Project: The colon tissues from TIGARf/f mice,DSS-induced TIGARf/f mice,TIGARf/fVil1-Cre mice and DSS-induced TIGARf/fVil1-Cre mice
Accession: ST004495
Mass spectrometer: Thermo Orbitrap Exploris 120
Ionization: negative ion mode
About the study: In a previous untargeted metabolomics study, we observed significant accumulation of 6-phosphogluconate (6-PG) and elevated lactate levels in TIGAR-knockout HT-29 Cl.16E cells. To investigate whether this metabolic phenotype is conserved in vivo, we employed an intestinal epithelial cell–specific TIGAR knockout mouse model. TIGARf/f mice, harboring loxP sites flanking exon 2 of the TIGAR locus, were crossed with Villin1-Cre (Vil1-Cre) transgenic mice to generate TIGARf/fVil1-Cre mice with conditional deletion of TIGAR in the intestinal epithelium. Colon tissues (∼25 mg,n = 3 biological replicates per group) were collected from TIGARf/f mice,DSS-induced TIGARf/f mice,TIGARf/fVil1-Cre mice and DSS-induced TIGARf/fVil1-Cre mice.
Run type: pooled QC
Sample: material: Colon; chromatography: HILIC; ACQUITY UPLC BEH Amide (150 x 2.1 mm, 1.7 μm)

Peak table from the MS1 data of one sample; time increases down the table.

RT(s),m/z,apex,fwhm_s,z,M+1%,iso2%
362,280.9789,1.3e5,7,-,-,-
362,198.0384,8.8e4,3,-,-,-
362,178.9838,8.3e4,10,-,-,-
362,282.9758,4.2e4,7,-,-,-
363,196.9943,2.1e5,5,-,-,-
363,160.0376,1.4e5,4,-,-,-
363,370.0109,9.6e4,3,-,-,-
363,171.0272,9.3e4,8,-,-,-
363,161.0217,6.4e4,4,-,-,-
363,304.6600,5.3e4,3,-,-,-
363,223.2448,4.5e4,2,-,-,-
363,201.0710,4.1e4,4,-,-,-
363,157.0395,3.8e4,7,-,-,-
363,250.9759,3.7e4,5,-,-,-
363,203.0742,3.6e4,4,-,-,-
363,386.5068,3.2e4,3,-,-,-
363,217.0657,3.0e4,4,-,-,-
363,177.0405,2.6e4,9,-,-,-
363,227.0740,2.5e4,5,-,-,-
363,163.0373,2.4e4,4,-,-,-
363,200.9725,2.3e4,7,-,-,-
363,292.0023,2.2e4,3,-,-,-
363,228.0700,2.1e4,8,-,-,-
364,203.0869,2.1e5,4,-,-,-
364,288.0080,1.1e5,3,-,-,-
364,362.9805,1.0e5,7,-,-,-
364,206.0047,9.0e4,3,-,-,-
364,252.0663,8.0e4,2,-,-,-
364,209.9997,5.4e4,3,-,-,-
364,222.7928,4.2e4,3,-,-,-
364,337.2361,3.3e4,7,-,-,-
364,255.0594,1.3e5,3,-,-,-
364,170.0070,7.8e4,5,-,-,-
364,155.0460,4.6e4,4,-,-,-
364,155.0324,3.7e4,4,-,-,-
364,364.9785,3.7e4,7,-,-,-
364,252.0102,3.5e4,4,-,-,-
364,167.0073,2.4e4,4,-,-,-
364,273.9928,2.4e4,4,-,-,-
365,345.0152,1.3e5,7,-,-,-
365,304.9867,6.2e4,2,-,-,-
365,365.0308,4.7e4,9,-,-,-
365,159.0427,4.7e4,4,-,-,-
365,223.2472,2.8e4,2,-,-,-
365,355.9941,2.7e4,5,-,-,-
365,184.0590,7.3e4,6,-,-,-
365,366.1389,2.3e4,1,-,-,-
365,198.9756,7.1e4,7,-,-,-
365,368.1558,5.4e4,2,-,-,-
365,221.0665,2.1e4,5,-,-,-
366,263.0123,1.2e5,8,-,-,-
366,313.1041,2.2e4,2,-,-,-
367,204.0527,8.1e4,5,-,-,-
367,195.0446,7.5e4,3,-,-,-
367,192.9551,3.3e4,5,-,-,-
367,317.9763,2.6e4,9,-,-,-
367,218.9584,2.5e4,12,-,-,-
367,300.0094,2.4e4,11,-,-,-
367,191.9839,2.0e4,5,-,-,-
367,390.0000,2.1e5,8,1,10,-
367,194.9887,1.2e5,9,-,-,-
367,303.0340,8.9e4,3,-,-,-
367,222.0303,7.4e4,4,-,-,-
367,335.1482,3.7e4,5,-,-,-
367,201.0201,3.3e4,4,-,-,-
367,162.9824,2.8e4,21,-,-,-
367,195.1391,2.2e4,34,-,-,-
367,279.1193,2.1e4,3,-,-,-
368,182.0571,1.1e5,3,-,-,-
368,244.9852,2.1e4,5,-,-,-
368,276.1091,2.1e4,5,-,-,-
368,197.0932,8.0e4,6,1,11,-
368,323.0447,7.2e4,4,-,-,-
368,238.9483,6.9e4,4,-,-,-
368,242.1033,5.4e4,4,-,-,-
368,211.0759,3.8e4,3,-,-,-
368,341.0540,3.2e4,4,-,-,-
368,268.1300,3.0e4,5,-,-,-
368,171.0664,2.7e4,5,-,-,-
368,280.9974,2.4e4,5,-,-,-
368,168.0303,2.3e4,4,-,-,-
368,189.0782,2.1e4,6,-,-,-
369,249.1496,8.9e4,6,1,17,5
369,203.0939,6.6e4,6,1,14,-
369,160.0981,6.3e4,2,-,-,-
369,298.1300,5.1e4,5,1,15,-
369,398.1233,4.8e4,3,1,16,-
369,276.0726,4.6e4,3,-,-,-
369,174.0021,4.0e4,9,-,-,-
369,188.0830,3.3e4,5,-,-,-
369,189.0670,3.1e4,7,-,-,-
369,269.1396,2.6e4,5,-,-,-
369,278.0880,2.6e4,5,-,-,-
369,239.1291,2.2e4,9,-,-,-
369,204.0779,1.4e5,5,1,11,-
369,152.0579,2.5e4,14,-,-,-
369,350.1391,2.8e4,12,-,-,-
369,162.0422,2.6e4,12,-,-,-
370,187.0976,8.5e4,2,1,10,-
370,209.0796,2.4e4,3,-,-,-
